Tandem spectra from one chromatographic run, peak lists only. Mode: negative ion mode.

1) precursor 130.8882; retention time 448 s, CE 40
130.888:100 102.988:3 115.919:1

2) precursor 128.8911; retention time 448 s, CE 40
128.891:100 102.988:2

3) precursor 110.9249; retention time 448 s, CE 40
110.925:100 105.896:2 51.996:2

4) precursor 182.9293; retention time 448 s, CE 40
61.987:100 182.929:53

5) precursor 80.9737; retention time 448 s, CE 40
50.657:100

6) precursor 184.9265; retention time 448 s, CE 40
61.987:100 184.927:63 80.915:3 63.991:2 156.872:2

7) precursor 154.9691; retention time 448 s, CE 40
61.987:100 112.922:8

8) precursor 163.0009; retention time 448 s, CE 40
135.006:100

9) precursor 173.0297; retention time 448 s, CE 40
145.035:100 128.878:66 117.040:39 146.960:33 130.876:20 78.918:19 146.035:18 173.030:15 118.965:14 147.031:14 127.872:13 102.987:12 129.039:10 80.916:7 119.037:7 130.983:6 101.045:6 86.993:5 80.114:5

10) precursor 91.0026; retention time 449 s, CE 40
63.582:100 63.368:87 57.078:86 50.739:83

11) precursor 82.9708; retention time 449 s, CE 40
50.434:100 66.787:99 80.140:86 71.515:82 57.553:82 51.857:75 53.412:74 63.131:74 52.935:73 67.868:71 51.581:71 55.082:69 66.524:69 65.276:68 57.725:68 52.664:67 61.549:60 50.137:58

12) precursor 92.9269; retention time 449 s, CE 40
92.927:100 51.048:5 66.496:5 60.082:4

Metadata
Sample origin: Homo sapiens
Instrument: Thermo Q Exactive HF-X Orbitrap
Sample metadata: strain: SNU-668 Erastin-resistant; method: negative ion mode; material: gastric cancer cells; genotype: non-targeting control shRNA; treatment: Control
Project: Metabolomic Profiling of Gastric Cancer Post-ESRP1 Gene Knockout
